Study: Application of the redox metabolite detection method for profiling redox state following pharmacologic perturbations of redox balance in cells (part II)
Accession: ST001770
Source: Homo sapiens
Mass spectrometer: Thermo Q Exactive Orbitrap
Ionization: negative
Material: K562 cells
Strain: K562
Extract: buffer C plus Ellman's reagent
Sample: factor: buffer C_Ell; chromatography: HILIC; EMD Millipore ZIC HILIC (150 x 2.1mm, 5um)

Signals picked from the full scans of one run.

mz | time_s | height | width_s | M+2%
226.013 | 647 | 1.2e5 | 11 | -
374.997 | 647 | 7.6e4 | 9 | -
273.002 | 648 | 6.5e5 | 9 | -
177.004 | 648 | 6.5e5 | 17 | -
299.015 | 648 | 5.6e5 | 11 | -
334.880 | 648 | 4.9e5 | 22 | -
116.007 | 648 | 3.5e5 | 13 | -
377.014 | 648 | 3.0e5 | 19 | -
96.974 | 648 | 2.2e5 | 15 | -
72.993 | 648 | 2.0e5 | 11 | -
423.162 | 648 | 1.9e5 | 19 | -
285.997 | 648 | 1.8e5 | 13 | -
333.028 | 648 | 1.8e5 | 11 | -
387.118 | 648 | 1.7e5 | 11 | -
159.030 | 648 | 1.6e5 | 15 | -
574.938 | 648 | 1.6e5 | 16 | -
119.017 | 648 | 1.5e5 | 9 | -
323.063 | 648 | 1.3e5 | 9 | -
118.999 | 648 | 1.0e5 | 30 | -
312.978 | 648 | 9.0e4 | 12 | -
309.047 | 648 | 8.9e4 | 6 | -
185.155 | 648 | 8.2e4 | 11 | -
313.997 | 648 | 7.7e4 | 6 | -
252.973 | 648 | 7.5e4 | 9 | -
437.034 | 648 | 7.4e4 | 11 | -
482.988 | 648 | 7.2e4 | 18 | -
393.048 | 648 | 7.2e4 | 4 | -
179.120 | 648 | 7.2e4 | 11 | -
236.041 | 648 | 7.1e4 | 4 | -
225.062 | 648 | 7.0e4 | 10 | -
395.028 | 648 | 6.9e4 | 13 | -
451.050 | 648 | 6.1e4 | 9 | -
395.131 | 648 | 6.0e4 | 6 | -
543.030 | 648 | 5.8e4 | 6 | -
641.009 | 648 | 5.7e4 | 9 | -
412.958 | 648 | 5.7e4 | 6 | -
361.019 | 649 | 3.1e5 | 11 | -
437.178 | 649 | 9.3e4 | 12 | -
125.025 | 650 | 4.7e5 | 13 | -
201.038 | 650 | 4.6e5 | 11 | -
